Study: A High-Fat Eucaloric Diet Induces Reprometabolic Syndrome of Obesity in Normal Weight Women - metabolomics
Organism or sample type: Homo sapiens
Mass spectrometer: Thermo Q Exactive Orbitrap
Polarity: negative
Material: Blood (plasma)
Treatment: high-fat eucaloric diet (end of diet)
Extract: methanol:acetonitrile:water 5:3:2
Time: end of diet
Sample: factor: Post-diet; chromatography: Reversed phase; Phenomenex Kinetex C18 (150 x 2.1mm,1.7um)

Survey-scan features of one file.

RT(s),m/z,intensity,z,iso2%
179,149.046,9.8e5,-,-
179,158.046,9.3e5,-,-
179,205.073,8.0e5,-,-
179,202.073,7.4e5,-,-
179,80.024,6.2e5,-,-
179,201.089,6.0e5,-,-
179,165.077,5.9e5,-,-
179,146.035,5.8e5,-,-
180,106.040,6.0e7,1,-
180,107.035,8.5e6,-,-
180,145.051,7.7e6,1,-
180,133.051,6.2e6,1,4
180,132.056,5.3e6,1,11
180,118.040,3.6e6,1,-
180,157.051,3.6e6,-,-
180,120.055,3.5e6,-,-
180,92.024,3.4e6,-,-
180,186.078,3.4e6,-,-
180,147.067,3.2e6,-,-
180,121.051,3.2e6,1,-
180,171.067,3.1e6,1,5
180,159.067,3.0e6,1,-
180,124.050,2.7e6,-,-
180,172.062,2.4e6,1,11
180,136.050,1.9e6,-,-
180,198.078,1.8e6,1,-
180,148.051,1.8e6,1,-
180,213.089,1.7e6,1,-
180,150.066,1.6e6,1,-
180,225.089,1.5e6,1,-
180,144.056,1.5e6,1,44
180,173.082,1.5e6,-,-
180,138.066,1.4e6,-,-
180,116.024,1.4e6,-,-
180,200.094,1.3e6,-,-
180,161.082,1.3e6,1,-
180,100.998,1.3e6,-,-
180,90.008,1.3e6,-,-
180,123.055,1.2e6,-,-
180,174.078,1.1e6,-,-
180,146.071,1.1e6,1,-
180,175.062,1.0e6,-,-
180,185.083,1.0e6,-,-
180,135.066,9.8e5,-,-
180,210.078,9.8e5,-,-
180,108.019,9.8e5,-,-
180,177.077,9.7e5,-,-
180,189.078,9.4e5,-,-
180,212.094,8.9e5,1,19
180,162.066,8.7e5,-,-
180,188.093,8.4e5,1,-
180,237.090,8.4e5,-,-
180,252.101,8.3e5,-,-
180,227.105,8.1e5,-,-
180,183.067,7.4e5,-,-
180,199.073,7.4e5,-,-
180,162.078,7.3e5,-,-
180,104.024,7.1e5,-,-
180,239.105,7.1e5,-,-
180,156.056,6.8e5,-,-
180,211.073,6.7e5,-,-
180,187.062,6.7e5,-,-
180,108.055,6.7e5,-,-
180,169.051,6.6e5,-,-
180,190.073,6.3e5,-,-
180,93.008,6.3e5,-,-
180,142.040,6.0e5,-,-
180,187.073,5.8e5,-,-
180,196.062,5.7e5,-,-
180,66.008,5.7e5,-,-
180,173.046,5.7e5,-,-
180,266.116,5.7e5,-,-
180,155.035,5.6e5,-,-
180,537.489,4.2e6,1,8
181,281.249,4.2e8,1,2
181,327.254,1.3e7,1,2
181,70.312,1.3e6,-,-
181,563.505,1.9e7,1,8
181,611.544,1.6e7,1,10
181,377.237,4.1e6,1,-
181,325.185,9.2e5,-,-
181,585.487,8.8e5,1,-
181,67.950,7.4e5,-,-
181,755.642,6.8e5,1,-
181,317.226,6.3e5,-,-
181,341.270,6.0e5,1,18
181,282.236,5.6e5,-,-
182,774.545,1.5e6,1,-
182,311.169,1.0e6,1,-
182,134.071,7.5e5,-,-
182,83.024,9.6e6,-,-
184,106.040,5.8e7,-,-
184,307.265,3.1e6,1,-
184,121.028,6.5e5,-,-
184,83.024,1.3e7,-,-
185,100.998,1.6e6,-,-
185,115.014,6.8e5,-,-
186,121.028,5.8e5,-,-
187,141.016,6.2e5,-,-
190,106.040,6.4e7,-,-
